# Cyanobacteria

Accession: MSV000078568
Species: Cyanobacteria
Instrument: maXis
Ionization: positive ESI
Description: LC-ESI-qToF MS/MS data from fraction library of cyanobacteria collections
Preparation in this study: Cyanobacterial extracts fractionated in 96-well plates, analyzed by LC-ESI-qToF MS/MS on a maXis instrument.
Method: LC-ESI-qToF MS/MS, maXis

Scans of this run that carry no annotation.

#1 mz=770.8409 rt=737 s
158.9631 = 33.1
226.9512 = 100.0
228.9611 = 16.6
237.1739 = 18.8
294.9317 = 20.6
362.9199 = 53.4
430.9125 = 25.3
454.2844 = 18.1
468.8437 = 22.5
498.8997 = 60.9
499.9032 = 20.3
517.6917 = 16.2
566.8859 = 38.7
634.8743 = 84.1
702.8641 = 34.4
707.9732 = 17.2
725.8412 = 20.9
725.9646 = 15.9
736.4594 = 15.6
746.1430 = 16.2
767.4976 = 18.4
768.5485 = 23.1

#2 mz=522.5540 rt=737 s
95.0832 = 49.5
142.9370 = 43.3
226.9627 = 43.3
242.1933 = 42.3
252.8870 = 41.2
270.0376 = 54.6
270.2795 = 83.5
282.3145 = 100.0
298.3116 = 55.7
318.9039 = 62.9
320.8582 = 52.6
441.3000 = 46.4
442.2957 = 43.3
455.3031 = 69.1
458.3106 = 43.3
476.3462 = 50.5
503.3135 = 44.3
519.3259 = 68.0
519.8541 = 65.9
520.2626 = 52.6
520.3262 = 45.4
520.5516 = 44.3

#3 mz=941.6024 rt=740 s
226.9512 = 35.2
243.9526 = 7.0
265.9622 = 12.4
294.9226 = 8.3
430.9095 = 8.1
497.3160 = 6.8
498.9016 = 13.1
550.0350 = 8.1
566.8872 = 8.7
634.8818 = 9.8
658.5824 = 6.1
659.3550 = 7.2
673.8801 = 10.6
685.5248 = 7.3
702.8644 = 7.5
770.8459 = 6.6
771.5155 = 9.1
811.4612 = 12.2
828.2127 = 6.9
916.2737 = 15.0
939.8392 = 8.4
941.6147 = 100.0

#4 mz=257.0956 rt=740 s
153.9639 = 80.4
195.1390 = 67.9
254.0112 = 71.4
255.1351 = 100.0

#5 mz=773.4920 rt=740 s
158.9625 = 7.5
226.9512 = 40.1
265.9693 = 7.7
294.9319 = 9.6
362.9292 = 28.2
408.7949 = 7.9
430.9133 = 33.1
499.8960 = 8.3
566.8881 = 16.5
568.8790 = 8.7
634.8817 = 14.1
700.4517 = 9.0
701.1788 = 7.3
702.8687 = 11.0
705.4754 = 8.3
717.9745 = 7.5
729.4755 = 7.2
732.1443 = 7.6
736.7236 = 8.2
771.3662 = 10.0
771.4846 = 100.0
773.4963 = 25.9

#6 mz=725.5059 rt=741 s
200.1080 = 1.0
211.2094 = 1.1
226.9473 = 1.2
243.0811 = 1.2
286.2423 = 1.3
316.2117 = 1.0
362.9247 = 1.1
469.2782 = 5.9
470.2807 = 2.9
475.3253 = 1.3
490.3082 = 1.1
497.3064 = 7.5
498.3140 = 2.4
657.3773 = 1.5
685.4318 = 6.7
686.4346 = 4.0
688.9267 = 1.0
689.4650 = 1.3
689.9824 = 1.0
722.8518 = 1.0
723.5095 = 1.2
725.5164 = 100.0

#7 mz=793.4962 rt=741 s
151.1492 = 5.5
197.9796 = 5.4
226.9549 = 8.5
312.1969 = 6.2
401.7471 = 5.5
455.3198 = 5.2
469.2744 = 11.1
470.2676 = 10.9
497.3098 = 15.3
535.3375 = 5.6
725.5167 = 100.0
726.5222 = 55.5
727.4586 = 12.5
727.5219 = 8.6
728.5104 = 9.0
745.8381 = 5.6
747.5187 = 14.7
749.5206 = 5.4
755.2494 = 5.7
762.2778 = 5.7
789.4871 = 6.4
791.4731 = 8.9

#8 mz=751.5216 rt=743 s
259.1665 = 2.1
313.2794 = 2.0
375.2553 = 1.8
383.2436 = 1.9
447.2943 = 3.1
468.2921 = 2.0
469.2747 = 14.9
470.2796 = 7.0
495.2908 = 2.7
523.3235 = 5.5
618.4138 = 1.8
683.4280 = 6.4
685.4308 = 3.0
700.2108 = 1.8
712.0036 = 1.8
725.4605 = 1.7
736.7700 = 1.9
737.2349 = 2.0
747.4864 = 3.0
747.7491 = 3.6
748.8478 = 2.2
751.5305 = 100.0

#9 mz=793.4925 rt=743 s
279.2896 = 7.7
309.2256 = 8.4
407.2272 = 6.8
442.3040 = 7.1
467.2848 = 6.7
469.2767 = 21.9
471.2756 = 7.3
495.2790 = 7.1
497.3104 = 12.5
563.4767 = 10.7
709.9604 = 7.3
725.5145 = 100.0
726.5206 = 46.9
727.4558 = 33.2
727.5179 = 17.1
728.4772 = 8.4
728.5384 = 13.2
752.4737 = 7.1
770.4824 = 6.8
789.4746 = 9.5
791.4641 = 6.9
793.4912 = 7.5

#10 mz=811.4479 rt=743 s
133.0884 = 21.2
226.9506 = 30.9
255.1895 = 29.2
265.9613 = 23.3
293.0663 = 21.2
329.0288 = 22.9
429.1963 = 20.8
493.2878 = 27.1
527.8669 = 26.3
555.2230 = 48.3
559.4340 = 22.0
583.2474 = 100.0
584.2562 = 44.5
585.2573 = 30.1
605.9025 = 29.2
684.4573 = 22.5
700.7155 = 20.3
741.8433 = 22.9
773.5184 = 21.6
791.2550 = 22.5
799.0280 = 21.2
809.0058 = 20.8

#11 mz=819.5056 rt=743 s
115.0324 = 4.4
158.9634 = 5.2
226.9487 = 9.9
265.9583 = 5.2
299.0661 = 6.7
375.7490 = 5.1
400.0297 = 5.1
430.9366 = 5.5
469.2751 = 12.8
470.2812 = 4.7
499.2957 = 5.0
523.3201 = 6.0
540.3505 = 4.4
751.5305 = 100.0
752.5347 = 46.4
753.5447 = 6.9
762.7618 = 4.5
787.5195 = 4.8
794.1799 = 4.7
815.5106 = 19.7
816.5150 = 20.4
817.5018 = 13.7

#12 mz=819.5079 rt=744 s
123.1215 = 3.3
226.9529 = 6.8
265.9973 = 3.6
285.2421 = 4.0
351.2430 = 3.5
469.2769 = 15.4
495.3051 = 5.7
510.2691 = 3.8
523.3185 = 3.7
701.4427 = 3.7
724.5495 = 3.4
751.5312 = 100.0
752.5342 = 45.7
753.5345 = 12.8
754.5361 = 3.2
756.3333 = 3.6
773.5114 = 9.5
794.5168 = 3.8
815.5079 = 10.4
816.5107 = 11.9
817.5064 = 6.5
819.5200 = 3.8

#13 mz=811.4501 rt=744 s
179.0721 = 6.6
226.9504 = 16.5
265.9609 = 8.6
273.1762 = 5.2
301.2094 = 11.7
331.7225 = 5.8
339.2247 = 5.3
373.9187 = 5.9
422.9436 = 6.2
433.2095 = 5.4
472.6654 = 5.8
555.2214 = 18.9
559.4182 = 6.1
583.2523 = 11.4
686.4688 = 5.6
719.4102 = 5.4
745.0181 = 5.8
791.7590 = 5.4
794.2098 = 5.4
799.2700 = 5.8
809.7816 = 6.1
811.4596 = 100.0

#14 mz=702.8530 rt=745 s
158.9648 = 17.1
173.1217 = 12.4
226.9504 = 100.0
227.9602 = 12.8
301.2213 = 11.7
362.9231 = 25.0
401.9548 = 12.4
430.9117 = 61.8
431.9178 = 15.0
498.9160 = 26.9
566.8862 = 24.4
607.4017 = 16.9
637.4097 = 14.3
652.4627 = 13.5
664.4471 = 12.2
689.4677 = 13.0
693.4271 = 13.5
699.6148 = 12.8
699.9600 = 11.5
700.2280 = 11.5
700.4540 = 12.2
700.9730 = 11.5

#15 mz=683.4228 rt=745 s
175.1283 = 5.3
199.1268 = 5.4
226.9515 = 8.0
276.9762 = 6.2
311.2905 = 6.7
325.2117 = 5.6
331.1847 = 5.3
466.5453 = 7.6
497.3309 = 5.1
583.8589 = 5.5
613.3372 = 12.1
614.3538 = 10.0
615.3525 = 5.1
652.9662 = 5.7
663.4600 = 6.7
664.4340 = 5.2
672.8382 = 5.9
672.9156 = 6.0
680.6876 = 5.6
681.4230 = 7.1
681.6973 = 8.2
683.4325 = 100.0

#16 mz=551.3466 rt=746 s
183.2188 = 7.0
215.1099 = 7.4
226.9531 = 7.4
228.2329 = 7.3
254.2716 = 11.9
268.3038 = 10.4
283.2854 = 9.5
355.2869 = 10.3
467.1631 = 7.9
481.2601 = 23.7
482.2656 = 14.4
502.7663 = 7.3
508.5428 = 22.8
509.5553 = 17.9
509.9680 = 7.4
515.2764 = 7.6
530.5364 = 7.3
536.2316 = 7.7
549.3602 = 7.4
549.4134 = 54.4
549.4776 = 16.8
551.3510 = 100.0

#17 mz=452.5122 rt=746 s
117.0908 = 83.6
141.1438 = 65.5
180.9868 = 100.0
197.0902 = 65.5
243.0831 = 85.5
258.2798 = 72.7
285.1409 = 72.7
334.8146 = 67.3
366.1278 = 72.7
367.1262 = 76.4
367.3207 = 76.4
381.3058 = 90.9
385.1746 = 72.7
387.0443 = 74.5
395.2158 = 65.5
407.3277 = 87.3
413.2621 = 67.3
450.7548 = 80.0

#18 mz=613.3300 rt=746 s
122.0977 = 9.6
213.1179 = 7.4
226.9538 = 7.6
282.3181 = 7.8
311.9405 = 7.6
315.1829 = 7.1
349.1685 = 7.3
356.3156 = 6.7
380.4396 = 7.8
385.2569 = 8.5
409.2058 = 7.8
460.2728 = 6.7
470.2325 = 10.0
481.2680 = 8.0
482.2505 = 6.7
540.5357 = 7.4
577.3893 = 6.9
592.7899 = 10.0
609.7095 = 8.2
609.7488 = 9.4
611.3544 = 10.7
613.3377 = 100.0

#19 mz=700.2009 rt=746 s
137.1013 = 11.1
158.9641 = 41.9
173.0717 = 10.2
226.9507 = 100.0
250.7294 = 10.9
362.9196 = 23.2
430.9135 = 84.0
498.9051 = 24.9
499.8920 = 10.2
564.6813 = 11.9
566.8840 = 45.1
567.8849 = 13.2
614.8955 = 9.8
637.4177 = 11.9
664.1826 = 10.6
687.4340 = 12.3
689.4706 = 10.4
696.8058 = 10.4
697.1365 = 12.5
697.4170 = 9.8
697.6343 = 10.2
698.3152 = 12.1

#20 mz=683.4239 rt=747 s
150.1258 = 44.5
158.9655 = 100.0
165.0170 = 32.9
208.1368 = 34.1
226.9528 = 79.9
279.8555 = 36.6
326.2032 = 34.1
402.2623 = 36.6
430.9224 = 39.6
490.3395 = 34.1
526.3502 = 32.9
613.3278 = 43.3
614.3405 = 48.8
662.7626 = 35.3
663.6826 = 35.3
663.9363 = 33.5
664.1930 = 36.0
664.4495 = 57.3
680.4713 = 36.0
681.4117 = 46.3
681.6587 = 36.0
681.6962 = 35.3

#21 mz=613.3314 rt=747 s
122.0923 = 6.9
158.9705 = 6.7
187.0997 = 8.0
195.0558 = 9.5
201.1288 = 7.0
221.1239 = 8.3
249.1342 = 6.7
255.2278 = 6.1
269.1685 = 6.6
284.2627 = 6.9
386.3868 = 6.4
474.9357 = 6.7
485.2624 = 6.7
524.5754 = 6.2
528.9286 = 6.1
566.6269 = 6.4
567.3662 = 6.7
610.3143 = 7.7
611.2735 = 6.2
611.4272 = 6.6
611.6560 = 6.9
613.3389 = 100.0

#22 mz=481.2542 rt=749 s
129.9879 = 7.0
158.9654 = 5.6
197.9517 = 6.9
209.0464 = 7.0
226.1239 = 8.7
240.2643 = 7.1
242.9341 = 7.7
275.8874 = 6.3
285.9816 = 7.1
290.0891 = 6.1
359.2066 = 6.1
388.8395 = 5.4
431.2563 = 6.4
438.4636 = 5.4
441.2952 = 15.4
443.2965 = 5.9
447.0760 = 5.3
468.2275 = 5.4
478.3029 = 6.9
478.7383 = 7.1
479.3988 = 5.4
481.2603 = 100.0

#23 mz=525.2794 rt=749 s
166.1335 = 6.5
184.8866 = 9.7
186.9472 = 6.0
223.1379 = 8.5
252.8928 = 5.4
254.2802 = 5.5
257.0369 = 5.4
259.1248 = 5.6
270.2789 = 9.1
271.2687 = 5.2
271.3179 = 5.5
284.3213 = 5.4
382.1495 = 5.5
465.1918 = 7.1
522.1390 = 6.4
522.5648 = 28.6
522.5781 = 20.1
522.5926 = 13.3
522.8761 = 5.6
523.4257 = 5.4
523.5763 = 20.9
525.2870 = 100.0

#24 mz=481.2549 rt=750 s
112.0485 = 71.6
156.1424 = 55.2
167.0301 = 79.1
210.1154 = 73.1
226.9418 = 85.0
226.9628 = 59.7
254.2842 = 74.6
259.1153 = 67.2
286.3184 = 64.2
324.2289 = 71.6
331.1174 = 65.7
343.9073 = 53.7
350.1956 = 58.2
413.2539 = 91.0
441.2834 = 100.0
442.3094 = 70.1
474.7881 = 64.2
478.3814 = 58.2
478.7794 = 62.7
479.2599 = 97.0
479.5444 = 83.6
479.7536 = 67.2

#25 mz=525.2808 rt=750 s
170.1934 = 7.6
173.0798 = 7.4
184.8933 = 6.0
185.8895 = 6.1
219.1129 = 7.3
220.9374 = 6.9
226.9457 = 15.0
246.1649 = 7.0
270.2732 = 6.9
297.1830 = 6.0
331.0595 = 6.3
379.2138 = 7.7
455.3073 = 6.7
485.3718 = 8.0
490.3041 = 6.3
506.5265 = 6.4
522.5847 = 46.4
523.2618 = 7.3
523.4169 = 9.5
523.5651 = 18.2
523.6047 = 12.5
525.2861 = 100.0
